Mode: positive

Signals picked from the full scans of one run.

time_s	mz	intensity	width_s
23	124.959	3.0e0	3
24	131.973	5.1e0	6
24	113.968	5.8e1	11
25	263.868	4.1e0	3
25	130.972	3.0e1	3
26	101.971	3.0e0	5
27	125.979	4.1e0	4
27	163.103	1.2e1	6
27	135.947	1.1e1	6
28	111.971	6.1e0	8
28	143.964	2.3e1	5
28	187.950	4.1e0	4
29	114.971	9.1e0	9
30	118.945	1.4e1	7
31	112.956	1.0e1	3
31	130.035	3.0e0	4
32	128.956	4.3e1	16
33	112.963	6.5e0	3
33	105.974	4.1e0	3
34	143.967	2.3e1	3
34	124.963	3.0e0	6
35	113.966	4.8e1	7
37	111.989	4.1e0	4
38	117.940	1.7e1	5
38	107.957	1.0e1	4
39	114.075	1.2e1	3
39	158.969	6.7e1	3
39	262.856	4.1e0	5
42	610.899	1.2e2	3
42	269.957	1.1e2	4
42	498.915	7.8e1	5
42	496.911	7.7e1	4
42	911.813	2.6e1	3
42	930.794	1.9e1	4
43	412.933	1.2e2	5
43	129.036	1.1e2	5
43	525.913	1.0e2	4
43	411.932	9.5e1	4
43	100.027	7.6e1	4
43	556.863	7.4e1	3
43	105.008	6.0e1	3
43	123.046	4.1e1	4
43	110.311	1.5e1	2
43	481.862	6.0e1	3
43	483.867	5.9e1	3
43	152.045	3.9e1	4
43	668.776	2.3e1	3
43	338.916	1.7e1	4
44	116.991	3.9e1	3
44	115.994	3.7e1	5
47	636.656	1.1e2	3
48	796.641	1.0e2	4
50	187.036	1.1e2	2
50	222.033	1.2e2	3
51	131.058	8.5e1	3
51	298.999	6.4e1	4
51	312.825	5.1e1	2
51	149.069	9.6e1	3
51	472.870	7.1e1	4
52	118.090	4.4e1	3
53	249.040	8.0e1	3
55	157.020	3.4e1	5
56	484.121	1.1e2	3
56	885.261	8.2e1	3
56	134.051	7.8e1	12
56	146.093	7.5e1	3
56	835.272	6.9e1	3
56	514.132	5.6e1	2
56	451.060	3.9e1	4
56	696.242	1.1e2	2
56	441.100	9.4e1	2
56	360.162	7.0e1	3
56	120.067	4.5e1	2
56	1920.901	3.8e1	3
56	106.054	2.4e1	5
57	643.175	1.2e2	2
57	1750.459	1.0e2	3
57	133.064	6.7e1	7
57	308.098	6.0e1	3
57	708.210	3.6e1	4
57	739.163	6.7e1	3
57	837.142	6.4e1	5
58	799.142	6.7e1	5
58	1581.276	5.8e1	5
58	304.158	3.1e1	3
58	1239.214	8.1e1	3
59	169.019	5.4e1	4
59	174.890	3.2e1	4
60	182.082	2.4e1	5
60	123.048	5.4e1	2
61	165.058	7.1e1	8
61	861.135	5.7e1	7
61	1228.206	1.1e1	4
62	519.012	6.0e1	4
62	836.138	4.4e1	6
62	805.196	6.9e1	8
62	738.171	6.4e1	6
62	776.134	4.8e1	4
62	366.112	3.8e1	5
62	104.067	1.6e1	8
62	457.001	1.4e1	3
63	739.173	5.1e1	6
63	433.018	2.8e1	3
63	495.023	6.0e1	7
64	897.067	1.6e1	4
64	276.113	1.1e1	4
65	247.044	3.8e1	3
65	116.074	1.0e1	3
65	123.048	5.5e1	12
65	115.043	2.5e1	5
66	373.958	8.1e0	5
66	286.092	7.1e0	4
67	127.046	5.1e1	4
67	385.113	1.9e1	4
67	629.926	9.1e0	4
67	242.998	4.6e1	5
69	334.969	1.3e1	3
69	111.006	1.0e1	3
70	143.040	2.5e1	6
70	571.118	7.1e0	6
70	463.070	2.7e1	4
70	128.042	5.1e0	3
71	175.128	1.6e1	3
71	215.035	8.0e0	4
71	230.999	3.4e1	5
71	141.958	1.3e1	4
72	308.093	1.0e1	4
72	543.135	6.4e1	3
72	129.023	4.1e1	5
72	111.012	1.9e1	6
73	276.127	5.6e1	7
73	157.021	3.5e1	4
73	836.114	1.1e1	3
73	705.177	7.1e0	4
74	148.067	8.9e1	5
74	120.076	9.1e0	3
74	687.026	6.3e0	5
74	139.002	2.6e1	5
75	130.974	1.4e1	4
76	127.039	4.4e1	6
76	145.059	2.1e1	3
76	591.099	1.2e1	6
76	158.965	1.3e1	7
77	396.052	5.4e1	5
77	127.043	4.4e1	11
77	490.192	3.3e1	5
79	152.063	7.6e1	5
79	307.094	1.2e1	5
79	109.034	7.1e0	5
79	146.097	1.1e2	2
79	593.039	1.2e1	4
80	157.022	4.4e1	6
80	1042.195	9.3e0	2
80	233.984	1.2e1	6
81	116.071	8.2e0	4
81	189.041	4.4e1	11
82	139.008	5.8e1	7
82	275.999	3.7e1	6
82	544.098	1.5e1	4
82	143.038	2.4e1	3
83	163.097	1.1e1	6
83	131.032	9.1e0	5
83	306.017	1.2e1	4
85	104.056	3.8e1	4
85	545.035	6.1e0	6
85	166.058	1.3e1	6
86	114.970	1.0e1	4
87	365.114	2.7e1	2
87	130.968	1.5e1	6
87	279.036	9.1e0	4
87	308.100	5.9e1	7
88	148.065	5.6e1	12
88	115.043	2.4e1	5
88	102.052	1.4e1	2
89	123.006	2.1e1	4
89	101.031	1.2e1	9
89	152.061	8.6e0	5
89	113.027	8.3e1	6
89	141.023	6.9e1	4
89	394.983	3.3e1	6
90	143.042	6.1e1	6
90	223.071	1.8e1	6
90	116.074	1.4e1	7
90	147.035	3.8e1	5
90	189.047	2.5e1	4
91	111.012	7.8e1	5
91	175.025	3.7e1	3
91	382.014	2.0e1	5
92	130.053	8.6e1	9
92	407.995	1.8e1	4
92	264.955	5.1e0	3
94	470.039	5.1e0	3
95	102.091	8.1e0	4
95	114.985	4.1e0	4
95	127.039	2.5e1	3
95	116.066	7.2e0	6
96	114.073	1.1e1	4
96	230.988	1.1e1	3
97	451.970	5.1e0	4
97	112.966	5.1e0	4
